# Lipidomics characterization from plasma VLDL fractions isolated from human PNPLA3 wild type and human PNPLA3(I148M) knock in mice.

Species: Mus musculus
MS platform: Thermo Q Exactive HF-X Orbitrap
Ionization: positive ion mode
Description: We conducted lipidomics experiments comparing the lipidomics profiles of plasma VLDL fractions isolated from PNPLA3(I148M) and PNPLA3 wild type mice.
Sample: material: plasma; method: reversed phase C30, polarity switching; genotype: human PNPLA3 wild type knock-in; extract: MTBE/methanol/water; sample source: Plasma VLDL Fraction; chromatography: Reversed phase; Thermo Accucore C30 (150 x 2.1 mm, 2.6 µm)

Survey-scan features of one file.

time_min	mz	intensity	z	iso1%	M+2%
16.37	717.5638	2.5e5	1	50	-
16.37	606.5104	1.8e5	-	-	-
16.37	216.1458	1.2e5	-	-	-
16.37	356.9094	1.1e5	-	-	-
16.39	589.6039	1.1e5	-	-	-
16.39	240.1081	1.0e5	-	-	-
16.40	369.3512	2.1e5	-	-	-
16.40	407.3352	1.0e5	-	-	-
16.40	339.2505	1.0e5	-	-	-
16.42	633.6301	1.2e5	-	-	-
16.42	243.0194	1.2e5	-	-	-
16.42	309.1674	1.2e5	-	-	-
16.42	333.2400	1.0e5	-	-	-
16.43	588.5569	3.0e5	1	33	-
16.45	321.2645	1.2e5	-	-	-
16.45	337.1380	1.2e5	-	-	-
16.45	224.9657	1.1e5	-	-	-
16.45	212.1758	1.1e5	-	-	-
16.46	506.4727	3.0e5	-	-	-
16.46	414.2699	1.3e5	-	-	-
16.46	281.2336	1.1e5	-	-	-
16.46	233.1537	1.1e5	-	-	-
16.48	507.4751	1.6e5	-	-	-
16.48	256.1909	1.3e5	-	-	-
16.48	340.3325	1.2e5	-	-	-
16.48	327.2019	1.2e5	-	-	-
16.48	278.1603	1.1e5	-	-	-
16.48	747.5670	1.1e5	-	-	-
16.48	283.0701	9.9e4	-	-	-
16.49	637.6251	1.5e5	-	-	-
16.49	240.1531	1.4e5	-	-	-
16.49	349.2349	1.2e5	-	-	-
16.49	286.2378	9.9e4	-	-	-
16.52	726.6116	1.1e5	-	-	-
16.52	759.6740	1.0e5	-	-	-
16.54	258.1562	1.5e5	-	-	-
16.54	496.3852	1.4e5	-	-	-
16.55	201.1235	1.1e5	-	-	-
16.57	648.5724	3.3e5	1	52	-
16.58	555.8541	1.7e5	-	-	-
16.58	557.4464	1.3e5	-	-	-
16.58	353.1933	1.3e5	-	-	-
16.58	275.1170	1.3e5	-	-	-
16.58	987.8948	1.1e5	-	-	-
16.59	245.1363	1.5e5	-	-	-
16.59	668.6185	1.4e5	-	-	-
16.59	270.1560	1.4e5	-	-	-
16.59	255.1451	1.3e5	-	-	-
16.59	343.0451	1.0e5	-	-	-
16.61	610.5200	1.9e5	-	-	-
16.61	601.4724	1.5e5	-	-	-
16.61	633.6299	1.1e5	-	-	-
16.61	265.1773	1.1e5	-	-	-
16.61	356.9094	1.1e5	-	-	-
16.61	321.2643	1.1e5	-	-	-
16.62	372.2803	1.5e5	-	-	-
16.62	294.9390	1.5e5	-	-	-
16.62	717.6147	1.4e5	-	-	-
16.62	209.1649	1.4e5	-	-	-
16.62	221.1012	1.4e5	-	-	-
16.62	392.2879	1.2e5	-	-	-
16.62	311.1448	1.2e5	-	-	-
16.62	254.1693	1.1e5	-	-	-
16.64	246.2428	1.1e5	-	-	-
16.64	321.2399	1.1e5	-	-	-
16.65	226.0122	1.4e5	-	-	-
16.65	238.1660	1.2e5	-	-	-
16.65	233.1536	1.0e5	-	-	-
16.67	295.2129	1.7e5	-	-	-
16.67	639.5765	1.5e5	-	-	-
16.67	309.1306	1.4e5	-	-	-
16.67	248.1869	1.3e5	-	-	-
16.67	667.6631	1.1e5	-	-	-
16.68	795.6114	2.2e5	1	66	-
16.68	638.5725	2.1e5	-	-	-
16.68	216.1595	1.1e5	-	-	-
16.70	497.4248	1.3e5	-	-	-
16.70	264.1812	1.1e5	-	-	-
16.70	305.0289	1.0e5	-	-	-
16.71	790.6513	2.3e5	1	64	-
16.71	679.6356	1.5e5	-	-	-
16.71	240.1900	1.4e5	-	-	-
16.71	229.1913	1.1e5	-	-	-
16.73	769.5959	4.4e5	1	56	-
16.73	224.1501	1.7e5	-	-	-
16.73	240.1706	1.5e5	-	-	-
16.73	432.2384	1.3e5	-	-	-
16.73	430.3643	1.2e5	-	-	-
16.74	204.1239	1.2e5	-	-	-
16.74	413.3239	1.1e5	-	-	-
16.76	1000.9018	1.3e5	-	-	-
16.76	251.1254	1.1e5	-	-	-
16.77	201.1235	1.2e5	-	-	-
16.77	282.1175	1.0e5	-	-	-
16.79	723.5157	1.3e5	-	-	-
16.79	258.1562	1.2e5	-	-	-
16.80	573.9002	1.9e5	-	-	-
16.80	231.1351	1.7e5	-	-	-
16.80	213.1711	1.6e5	-	-	-
16.80	1071.9400	1.3e5	-	-	-
16.80	333.2398	1.2e5	-	-	-
16.82	437.1936	1.4e5	-	-	-
16.82	249.1556	1.4e5	-	-	-
16.82	366.1395	1.2e5	-	-	-
16.82	499.4043	1.1e5	-	-	-
16.83	215.1756	1.3e5	-	-	-
16.83	255.1451	1.3e5	-	-	-
16.83	291.2538	1.3e5	-	-	-
16.83	689.6441	1.2e5	-	-	-
16.83	271.1765	1.2e5	-	-	-
16.84	748.5219	1.3e5	-	-	-
16.84	281.1596	1.2e5	-	-	-
16.84	577.5135	1.1e5	-	-	-
16.84	353.1934	1.0e5	-	-	-
16.84	266.2228	1.0e5	-	-	-
16.86	281.2337	1.3e5	-	-	-
16.86	248.1869	1.2e5	-	-	-
16.86	321.2644	1.1e5	-	-	-
16.87	281.1723	1.6e5	-	-	-
16.87	266.1476	1.3e5	-	-	-
16.89	294.9390	1.4e5	-	-	-
16.89	601.4726	1.2e5	-	-	-
16.90	341.1573	1.2e5	-	-	-
16.90	212.1759	1.1e5	-	-	-
16.92	557.4464	1.6e5	-	-	-
16.92	241.0697	1.3e5	-	-	-
16.92	343.2457	1.2e5	-	-	-
16.93	786.6856	1.6e5	-	-	-
16.93	476.3071	1.3e5	-	-	-
16.93	207.1494	1.2e5	-	-	-
16.93	489.4784	1.0e5	-	-	-
16.95	948.2855	2.3e5	1	73	-
16.95	420.3320	1.5e5	-	-	-
16.95	542.4270	1.5e5	-	-	-
16.95	506.4730	1.5e5	-	-	-
16.95	238.1662	1.3e5	-	-	-
16.95	222.1349	1.3e5	-	-	-
16.95	337.1983	1.2e5	-	-	-
16.95	373.1833	1.1e5	-	-	-
16.95	585.4776	1.1e5	-	-	-
16.96	974.3012	3.9e5	1	75	41
16.96	973.3033	2.8e5	-	-	-
16.96	265.0036	2.0e5	-	-	-
16.96	210.1795	1.9e5	-	-	-
16.96	512.3015	1.6e5	-	-	-
16.96	214.1802	1.5e5	-	-	-
16.96	228.1457	1.4e5	-	-	-
16.96	378.3211	1.3e5	-	-	-
16.96	226.5600	1.3e5	-	-	-
16.96	251.2231	1.2e5	-	-	-
16.96	256.0869	1.1e5	-	-	-
16.98	293.1723	1.9e5	-	-	-
16.98	240.1532	1.2e5	-	-	-
16.98	217.1198	1.1e5	-	-	-
16.98	210.0986	1.1e5	-	-	-
16.99	218.1081	1.6e5	-	-	-
16.99	381.3405	1.6e5	-	-	-
16.99	203.1505	1.1e5	-	-	-
17.01	244.1406	1.7e5	-	-	-
17.01	323.2191	1.5e5	-	-	-
17.01	278.1601	1.4e5	-	-	-
17.01	381.1495	1.2e5	-	-	-
17.02	270.1560	1.3e5	-	-	-
17.02	349.2347	1.2e5	-	-	-
17.03	453.3983	1.6e5	-	-	-
17.03	263.1866	1.5e5	-	-	-
17.03	339.2141	1.2e5	-	-	-
17.03	341.2299	1.2e5	-	-	-
17.03	264.1811	1.1e5	-	-	-
17.03	364.3056	1.1e5	-	-	-
17.05	559.4923	1.4e5	-	-	-
17.05	282.1920	1.0e5	-	-	-
17.06	728.6781	1.7e5	-	-	-
17.06	337.1380	1.1e5	-	-	-
17.08	563.4441	3.6e5	1	46	-
17.08	729.6886	2.6e5	-	-	-
17.08	513.4198	1.8e5	-	-	-
17.08	754.6949	1.7e5	-	-	-
17.08	727.6830	1.2e5	-	-	-
17.09	961.8325	4.6e5	1	65	-
17.09	939.8499	4.1e5	1	63	-
17.09	589.6037	1.4e5	-	-	-
17.09	235.1915	1.3e5	-	-	-
17.11	558.4888	3.6e5	-	-	-
17.11	637.6250	1.4e5	-	-	-
17.11	668.6178	1.3e5	-	-	-
17.11	294.2278	1.2e5	-	-	-
17.11	743.6808	1.2e5	-	-	-
17.12	294.1551	2.2e5	-	-	-
17.12	240.1900	1.4e5	-	-	-
17.12	335.2192	1.4e5	-	-	-
17.12	267.1930	1.3e5	-	-	-
17.12	216.1457	1.1e5	-	-	-
17.12	753.6140	1.1e5	-	-	-
17.14	263.1493	1.3e5	-	-	-
17.14	228.1169	1.0e5	-	-	-
17.15	549.4849	2.1e5	-	-	-
17.15	466.3752	1.5e5	-	-	-
17.15	216.1596	1.0e5	-	-	-
17.17	432.2807	1.7e5	-	-	-
